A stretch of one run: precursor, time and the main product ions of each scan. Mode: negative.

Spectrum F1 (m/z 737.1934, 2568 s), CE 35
strong (>30%): 574.0392 575.2042 719.4562 573.4087 645.2524 487.2303
medium (5-30%): 561.2272 601.5640 339.1684 453.1650 422.9752 309.0740 489.0423 643.4454 481.3323 363.3669 687.1654 708.1534 454.5336 676.1657 613.4116 437.4709

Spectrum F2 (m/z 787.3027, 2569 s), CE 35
strong (>30%): 769.3831 611.3231 768.5856
medium (5-30%): 727.4141 623.3785 714.9173 579.0684 707.6819 607.7073 609.4188 325.1901 551.3228 751.6130 654.3143 681.6590 625.6066
weak (<5%): 651.2802 742.7519 453.3290 300.2102 744.4100 593.0702

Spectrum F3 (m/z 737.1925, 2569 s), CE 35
strong (>30%): 574.3893 719.3696 573.3752 718.6865 645.2421 561.4318 575.3123
medium (5-30%): 663.2210 631.3604 677.4277 676.2159 453.2231 339.1257 616.4146 665.3866 399.4205 556.3062 295.2584 327.3585 591.2402 672.8773 469.3372

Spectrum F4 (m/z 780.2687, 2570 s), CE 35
strong (>30%): 762.5027 748.2202 745.2950 720.2664 462.4508 704.0974
medium (5-30%): 700.4643 620.3177 423.0565 573.0914 617.4948 676.3367 417.1429

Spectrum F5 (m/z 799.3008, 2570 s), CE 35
strong (>30%): 637.2020 755.3262 781.1917
medium (5-30%): 623.3530 678.3495 595.0359 739.3735 677.3259 622.4588 655.0292 325.3190 779.4356 723.2089
weak (<5%): 299.0979 720.6159 458.4283 358.1307 465.2338 738.3120 710.7402 475.2124 767.4274

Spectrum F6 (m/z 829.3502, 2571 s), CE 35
strong (>30%): 649.3878 473.3898 325.0711 653.2773 811.3329 667.3815
medium (5-30%): 785.3466 769.3440 299.2004 605.2111 300.1352 721.5060 311.2564 301.1229 749.5485 713.6085 260.0192 651.3954 755.1718 810.4262 239.0723 799.4830

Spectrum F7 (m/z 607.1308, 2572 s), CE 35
strong (>30%): 269.0388

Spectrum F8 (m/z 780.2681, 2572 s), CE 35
strong (>30%): 762.3398 720.0093 382.6514 734.1860 604.2020 664.9810
medium (5-30%): 463.4619 615.1638 678.7217 588.5196 618.3506 647.1885 693.5070 752.5930 690.3159 563.2975 433.2407 419.9755 659.8926 301.1252 492.3088

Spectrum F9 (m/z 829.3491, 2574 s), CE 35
strong (>30%): 325.2170 649.3761 653.4753 299.0830 300.2154 810.5392 667.2167 473.1284 811.4683 785.3574
medium (5-30%): 769.4966 298.0504 313.1774 635.0246 619.2626 572.5383 606.3239 709.2564 664.3984 605.3317 426.3344 300.9933

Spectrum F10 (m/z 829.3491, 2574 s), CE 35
strong (>30%): 667.9992 654.4117 668.7637 300.1320 650.1694 812.5939 298.1786 796.4436 299.1898 417.2765
medium (5-30%): 811.5182 686.4206 458.9926 316.0458 473.3776 786.4474 768.3399 770.3209 254.0083 653.3980 285.1222 758.5475

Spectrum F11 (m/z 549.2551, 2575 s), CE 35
strong (>30%): 503.2245
weak (<5%): 311.0760

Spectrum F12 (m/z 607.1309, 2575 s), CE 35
strong (>30%): 269.0196

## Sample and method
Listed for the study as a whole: Petroselinum crispum, blank sample
MS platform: LTQ-FT (Thermo Fisher Scientific)
This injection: organism: Petroselinum crispum; treatment: greenhouse grown; cultivar: Paramount; tissue: shoot
Project: LC-MS analysis of parsley
Accession: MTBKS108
